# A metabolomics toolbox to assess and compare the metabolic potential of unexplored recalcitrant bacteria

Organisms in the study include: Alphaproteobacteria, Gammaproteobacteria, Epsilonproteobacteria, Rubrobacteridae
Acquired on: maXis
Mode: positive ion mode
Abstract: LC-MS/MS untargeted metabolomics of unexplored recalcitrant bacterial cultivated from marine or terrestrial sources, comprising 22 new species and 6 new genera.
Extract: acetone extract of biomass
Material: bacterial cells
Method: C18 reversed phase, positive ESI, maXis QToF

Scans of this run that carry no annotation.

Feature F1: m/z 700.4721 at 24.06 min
| 质荷比 | 相对强度 |
| ----- | ----- |
| 90.9767 | 0.055 |
| 226.9519 | 0.073 |
| 309.2793 | 0.030 |
| 362.9266 | 0.052 |
| 427.2555 | 0.022 |
| 668.4460 | 0.054 |
| 668.9481 | 0.024 |
| 669.4777 | 0.023 |
| 698.4500 | 0.048 |
| 698.9539 | 0.053 |
| 700.4739 | 1.000 |

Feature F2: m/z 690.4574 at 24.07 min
| 质荷比 | 相对强度 |
| ----- | ----- |
| 305.2470 | 0.016 |
| 309.2788 | 0.021 |
| 687.9684 | 0.017 |
| 688.4747 | 0.023 |
| 690.4611 | 1.000 |

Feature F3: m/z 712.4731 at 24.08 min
| 质荷比 | 相对强度 |
| ----- | ----- |
| 305.2488 | 0.027 |
| 309.2783 | 0.029 |
| 710.4927 | 0.035 |
| 712.4728 | 1.000 |

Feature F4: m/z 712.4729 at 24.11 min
| 质荷比 | 相对强度 |
| ----- | ----- |
| 305.2502 | 0.019 |
| 309.2800 | 0.021 |
| 709.9803 | 0.024 |
| 712.4735 | 1.000 |

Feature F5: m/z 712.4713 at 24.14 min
| 质荷比 | 相对强度 |
| ----- | ----- |
| 305.2456 | 0.024 |
| 709.9775 | 0.027 |
| 710.4808 | 0.023 |
| 712.4731 | 1.000 |

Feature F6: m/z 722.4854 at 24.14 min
| 质荷比 | 相对强度 |
| ----- | ----- |
| 312.2265 | 0.054 |
| 685.4376 | 0.042 |
| 690.4587 | 0.088 |
| 690.9644 | 0.059 |
| 720.4678 | 0.047 |
| 720.9639 | 0.108 |
| 722.4863 | 1.000 |

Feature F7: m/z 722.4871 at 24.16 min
| 质荷比 | 相对强度 |
| ----- | ----- |
| 312.2279 | 0.067 |
| 690.4611 | 0.052 |
| 720.4624 | 0.068 |
| 720.9666 | 0.072 |
| 722.4871 | 1.000 |

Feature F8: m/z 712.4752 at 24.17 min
| 质荷比 | 相对强度 |
| ----- | ----- |
| 305.2475 | 0.024 |
| 309.2783 | 0.025 |
| 712.4727 | 1.000 |

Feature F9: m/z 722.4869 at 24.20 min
| 质荷比 | 相对强度 |
| ----- | ----- |
| 312.2282 | 0.049 |
| 690.4611 | 0.073 |
| 720.4615 | 0.090 |
| 720.9684 | 0.063 |
| 722.4869 | 1.000 |

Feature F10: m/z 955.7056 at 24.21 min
| 质荷比 | 相对强度 |
| ----- | ----- |
| 955.7059 | 1.000 |

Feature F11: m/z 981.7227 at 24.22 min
| 质荷比 | 相对强度 |
| ----- | ----- |
| 981.7192 | 1.000 |

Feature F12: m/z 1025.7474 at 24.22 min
| 质荷比 | 相对强度 |
| ----- | ----- |
| 1025.7472 | 1.000 |
